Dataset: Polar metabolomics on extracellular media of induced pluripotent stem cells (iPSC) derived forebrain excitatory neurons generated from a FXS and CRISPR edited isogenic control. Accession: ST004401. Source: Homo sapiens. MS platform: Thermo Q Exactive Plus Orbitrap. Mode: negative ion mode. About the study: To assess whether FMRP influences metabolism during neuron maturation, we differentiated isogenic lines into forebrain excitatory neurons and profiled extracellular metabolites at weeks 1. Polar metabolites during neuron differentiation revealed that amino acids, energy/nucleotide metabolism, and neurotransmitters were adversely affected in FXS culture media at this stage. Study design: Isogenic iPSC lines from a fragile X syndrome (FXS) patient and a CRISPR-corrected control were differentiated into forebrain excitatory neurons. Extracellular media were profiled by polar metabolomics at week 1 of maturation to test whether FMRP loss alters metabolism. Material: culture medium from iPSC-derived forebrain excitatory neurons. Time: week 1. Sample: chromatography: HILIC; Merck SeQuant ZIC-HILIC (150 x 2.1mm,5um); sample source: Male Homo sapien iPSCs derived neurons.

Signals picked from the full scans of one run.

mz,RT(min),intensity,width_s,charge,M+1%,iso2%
154.061,10.09,2.3e6,33,1,7,-
131.035,10.12,3.0e5,9,-,-,-
281.108,10.16,7.8e5,26,1,16,5
263.125,10.16,2.9e5,12,1,14,-
132.056,10.21,1.0e6,19,-,-,-
114.055,10.21,8.7e5,14,-,-,-
89.023,10.21,5.8e5,25,-,-,-
136.051,10.21,3.5e5,6,-,-,-
263.097,10.33,6.6e5,35,-,-,-
90.970,10.33,3.4e5,12,-,-,-
172.957,10.38,3.1e5,58,-,-,-
148.051,10.41,4.6e5,64,1,7,-
118.040,10.41,4.0e5,22,-,-,-
126.935,10.43,2.9e5,9,-,-,-
94.979,10.45,1.9e6,86,-,-,-
132.056,10.45,7.4e5,9,-,-,-
136.051,10.53,3.2e5,12,-,-,-
132.056,10.62,8.3e5,7,-,-,-
118.040,10.62,3.6e5,13,-,-,-
76.969,10.65,4.0e5,4,-,-,-
90.970,10.67,3.4e5,6,-,-,-
132.056,10.77,9.9e5,7,-,-,-
96.959,10.82,1.5e6,4,-,-,-
126.935,10.84,3.1e5,32,-,-,-
106.040,10.87,4.8e6,44,1,5,3
107.035,10.87,3.1e6,28,1,4,-
145.051,10.87,1.4e6,23,-,-,-
132.056,10.87,1.3e6,15,-,-,-
131.035,10.87,1.1e6,10,1,5,16
157.051,10.87,6.5e5,12,1,8,-
122.035,10.87,6.3e5,12,1,5,-
148.051,10.87,6.1e5,44,1,8,-
118.040,10.87,6.0e5,10,1,8,-
91.029,10.87,5.9e5,57,-,-,-
134.035,10.87,5.7e5,12,-,-,-
90.008,10.87,5.7e5,10,-,-,-
171.067,10.87,5.5e5,15,1,8,-
133.051,10.87,5.5e5,12,-,-,-
130.040,10.87,5.3e5,15,-,-,-
136.051,10.87,5.1e5,12,1,8,-
120.056,10.87,4.6e5,55,1,7,6
92.024,10.87,4.2e5,16,-,-,-
147.067,10.87,3.7e5,58,-,-,-
186.078,10.87,3.6e5,15,-,-,-
150.066,10.87,3.1e5,55,-,-,-
108.019,10.87,2.9e5,12,-,-,-
187.062,10.87,2.8e5,12,-,-,-
254.991,10.87,7.9e5,9,1,7,-
96.959,10.89,2.0e7,4,-,-,-
109.039,10.89,1.1e6,9,1,6,-
174.937,10.92,9.7e5,19,-,-,-
80.964,10.92,3.3e5,60,-,-,-
97.958,10.92,3.0e5,6,-,-,-
130.086,10.94,3.1e6,22,-,-,-
114.055,10.94,9.2e5,20,-,-,-
93.033,10.94,5.1e5,74,-,-,-
109.039,10.99,1.0e6,4,-,-,-
96.959,11.01,4.4e7,13,1,0,5
194.927,11.01,1.1e7,13,1,0,9
216.909,11.01,1.2e6,18,-,-,-
114.055,11.01,1.2e6,55,-,-,-
136.051,11.01,4.1e5,10,1,8,5
97.958,11.04,3.4e5,10,-,-,-
89.023,11.09,6.0e5,35,-,-,-
96.959,11.11,2.0e7,4,-,-,-
118.040,11.11,3.7e5,12,-,-,-
118.941,11.11,3.4e5,26,-,-,-
191.019,11.13,4.6e5,6,-,-,-
89.023,11.21,5.9e5,12,-,-,-
80.964,11.21,3.4e5,32,-,-,-
90.970,11.21,3.2e5,7,-,-,-
126.935,11.21,3.1e5,9,-,-,-
132.056,11.23,1.1e6,7,-,-,-
76.969,11.23,3.8e5,7,-,-,-
136.051,11.33,3.4e5,7,-,-,-
126.935,11.33,3.2e5,15,-,-,-
90.970,11.35,3.7e5,7,-,-,-
76.969,11.38,4.0e5,12,-,-,-
109.039,11.40,1.1e6,23,-,-,-
132.056,11.40,9.7e5,6,-,-,-
92.024,11.40,3.4e5,29,-,-,-
132.056,11.52,9.1e5,10,-,-,-
136.051,11.52,3.5e5,9,1,7,-
166.053,11.55,4.9e5,13,-,-,-
90.970,11.57,3.7e5,7,-,-,-
130.086,11.60,2.8e6,35,-,-,-
80.964,11.60,3.3e5,58,-,-,-
89.023,11.62,5.9e5,16,1,4,-
90.970,11.67,3.5e5,6,-,-,-
132.056,11.69,9.2e5,6,-,-,-
136.051,11.69,2.9e5,10,-,-,-
76.969,11.77,3.9e5,9,-,-,-
132.056,11.79,8.6e5,9,-,-,-
109.039,11.79,8.5e5,10,-,-,-
132.056,11.91,1.0e6,4,-,-,-
89.023,11.91,5.9e5,6,-,-,-
90.970,11.91,3.8e5,15,-,-,-
166.053,11.94,4.6e5,22,-,-,-
116.927,11.96,3.3e5,54,-,-,-
238.870,12.01,2.9e5,48,-,-,-
166.053,12.03,5.0e5,9,-,-,-
240.871,12.03,4.0e5,49,-,-,-
90.970,12.10,3.6e5,17,-,-,-
109.039,12.15,6.9e5,6,-,-,-
130.086,12.20,2.4e6,12,-,-,-
166.053,12.20,4.8e5,7,-,-,-
76.969,12.23,3.6e5,12,-,-,-
136.051,12.23,3.1e5,10,1,7,-
89.023,12.25,5.5e5,15,-,-,-
126.935,12.25,3.2e5,10,-,-,-
90.970,12.35,3.7e5,10,-,-,-
132.056,12.40,7.5e5,6,-,-,-
170.942,12.42,3.3e5,16,-,-,-
109.039,12.47,9.9e5,12,-,-,-
132.056,12.47,9.2e5,6,-,-,-
130.086,12.49,2.5e6,23,-,-,-
118.040,12.49,3.6e5,12,-,-,-
114.055,12.52,1.0e6,39,-,-,-
132.056,12.61,1.0e6,13,-,-,-
136.051,12.61,4.2e5,25,1,6,-
76.969,12.61,4.1e5,39,-,-,-
134.046,12.61,3.0e5,100,-,-,-
145.097,12.66,4.8e6,17,1,7,-
154.061,12.66,7.0e5,26,1,8,5
130.086,12.68,2.5e6,30,-,-,-
94.979,12.68,1.9e6,191,-,-,-
114.055,12.68,1.1e6,12,-,-,-
90.970,12.68,3.5e5,9,-,-,-
313.186,12.68,3.1e5,19,-,-,-
89.023,12.71,6.1e5,49,1,5,-
132.056,12.83,1.0e6,7,-,-,-
80.964,12.83,3.4e5,43,-,-,-
122.035,12.85,6.0e5,46,1,6,-
118.040,12.85,5.1e5,26,-,-,-
136.051,12.85,4.3e5,6,-,-,-
92.024,12.85,3.7e5,30,-,-,-
90.970,12.85,3.5e5,6,-,-,-
150.066,12.85,2.8e5,19,-,-,-
136.051,12.93,2.9e5,6,-,-,-
126.935,13.02,3.6e5,46,-,-,-
136.051,13.05,4.3e5,7,1,7,-
90.970,13.05,3.5e5,12,-,-,-
132.056,13.07,9.1e5,10,1,9,-
195.086,13.14,3.0e5,27,-,-,-
134.046,13.14,2.9e5,27,-,-,-
173.104,13.19,4.5e6,22,-,-,-
131.081,13.19,1.1e6,22,-,-,-
90.970,13.19,3.2e5,7,-,-,-
132.056,13.21,7.1e5,7,-,-,-
174.107,13.24,3.0e5,22,-,-,-
114.055,13.29,1.7e6,38,-,-,-
136.051,13.31,3.4e5,14,-,-,-
98.023,13.31,2.8e5,112,-,-,-
76.969,13.33,3.9e5,13,-,-,-
90.970,13.41,3.6e5,7,-,-,-
130.086,13.43,2.0e6,12,-,-,-
76.969,13.46,3.7e5,10,-,-,-
80.964,13.46,3.1e5,17,-,-,-
90.970,13.50,3.7e5,12,-,-,-
130.086,13.58,2.1e6,6,-,-,-
132.056,13.58,1.1e6,14,-,-,-
166.053,13.58,4.3e5,39,-,-,-
89.023,13.60,5.7e5,16,1,4,-
126.935,13.60,3.5e5,22,-,-,-
80.964,13.62,3.3e5,57,-,-,-
109.040,13.65,1.3e6,80,-,-,-
136.051,13.65,5.2e5,13,-,-,-
118.040,13.65,5.2e5,32,1,7,-
92.024,13.65,4.4e5,36,-,-,-
90.970,13.75,3.8e5,17,-,-,-
134.046,13.75,2.8e5,16,-,-,-
130.086,13.77,2.0e6,7,-,-,-
76.969,13.77,3.4e5,115,-,-,-
136.051,13.77,3.1e5,7,-,-,-
132.056,13.89,9.0e5,10,-,-,-
130.086,13.91,2.2e6,7,-,-,-
114.055,13.91,1.5e6,64,-,-,-
166.053,13.96,4.7e5,23,-,-,-
117.927,13.96,3.8e5,43,-,-,-
132.056,13.99,9.2e5,10,-,-,-
134.046,13.99,2.8e5,15,-,-,-
166.053,14.08,4.7e5,100,-,-,-
136.051,14.08,3.6e5,7,-,-,-
89.023,14.13,5.7e5,19,1,4,-
126.935,14.23,3.4e5,20,-,-,-
136.051,14.25,4.7e5,10,-,-,-
90.970,14.28,4.4e5,12,-,-,-
106.040,14.30,4.0e6,22,-,-,-
109.040,14.30,1.1e6,32,-,-,-
132.056,14.30,1.1e6,7,-,-,-
145.051,14.30,9.7e5,20,1,8,-
131.035,14.30,8.8e5,19,-,-,-
122.035,14.30,6.1e5,20,-,-,-
148.051,14.30,5.9e5,20,-,-,-
118.040,14.30,5.2e5,15,1,9,-
134.035,14.30,4.7e5,22,1,7,-
157.051,14.30,4.7e5,20,1,8,-
90.008,14.30,3.9e5,20,-,-,-
159.067,14.30,3.7e5,19,1,9,-
175.062,14.30,3.4e5,19,1,9,-
107.024,14.30,3.1e5,10,-,-,-
150.066,14.30,2.9e5,28,-,-,-
117.927,14.33,5.1e5,25,-,-,-
92.024,14.33,4.2e5,39,-,-,-
117.927,14.45,5.6e5,6,-,-,-
132.056,14.47,9.3e5,9,-,-,-
89.023,14.47,5.9e5,38,-,-,-
148.051,14.47,5.1e5,7,-,-,-
136.051,14.47,4.6e5,9,-,-,-
114.055,14.54,1.4e6,80,-,-,-
130.086,14.57,1.9e6,32,-,-,-
116.071,14.57,1.3e6,44,-,-,-
117.927,14.57,5.6e5,10,-,-,-
90.970,14.57,4.2e5,23,-,-,-
126.935,14.57,3.8e5,12,-,-,-
132.056,14.59,8.2e5,7,-,-,-
136.051,14.59,4.3e5,9,-,-,-
109.039,14.69,1.0e6,20,-,-,-
111.019,14.69,2.9e5,151,-,-,-
117.927,14.74,6.2e5,7,-,-,-
136.051,14.74,3.9e5,6,-,-,-
132.056,14.96,9.8e5,6,-,-,-
117.927,14.96,6.2e5,10,-,-,-
136.051,14.96,4.6e5,6,-,-,-
126.935,15.03,3.1e5,16,-,-,-
132.056,15.08,7.9e5,9,-,-,-
136.051,15.13,5.2e5,10,1,8,-
90.970,15.13,4.1e5,23,-,-,-
130.086,15.20,1.8e6,55,-,-,-
94.979,15.20,1.4e6,20,-,-,-
116.071,15.20,1.2e6,33,-,-,-
126.935,15.20,3.4e5,6,-,-,-
136.051,15.22,4.1e5,6,-,-,-
80.964,15.22,3.2e5,49,-,-,-
118.040,15.25,4.7e5,33,-,-,-
90.970,15.25,4.0e5,10,-,-,-
132.056,15.37,8.0e5,6,-,-,-
136.051,15.37,4.5e5,9,-,-,-
80.964,15.37,3.6e5,6,-,-,-
90.970,15.44,4.1e5,19,-,-,-
117.927,15.46,5.9e5,10,-,-,-
94.979,15.49,1.3e6,22,-,-,-
136.051,15.51,3.3e5,6,-,-,-
117.927,15.58,5.9e5,10,-,-,-
109.040,15.63,1.2e6,12,-,-,-
132.056,15.63,1.1e6,10,-,-,-
118.040,15.63,5.0e5,20,1,6,-
136.051,15.63,4.9e5,9,-,-,-
92.024,15.63,4.4e5,7,-,-,-
90.008,15.63,3.9e5,25,-,-,-
98.023,15.63,3.5e5,115,-,-,-
116.071,15.66,1.1e6,20,-,-,-
134.046,15.68,3.1e5,39,-,-,-
90.970,15.78,4.2e5,7,-,-,-
126.935,15.83,3.5e5,22,-,-,-
114.055,15.88,1.2e6,12,-,-,-
136.051,15.88,6.2e5,6,-,-,-
93.008,15.88,3.2e5,28,-,-,-
89.023,15.90,5.7e5,29,-,-,-
136.051,15.97,4.0e5,6,-,-,-
116.071,16.00,1.1e6,20,-,-,-
94.979,16.04,1.4e6,30,-,-,-
132.056,16.07,1.2e6,13,-,-,-
114.055,16.09,1.1e6,9,-,-,-
117.927,16.09,6.0e5,20,-,-,-
98.023,16.09,3.6e5,12,-,-,-
126.935,16.09,3.2e5,6,-,-,-
134.046,16.38,2.9e5,15,-,-,-
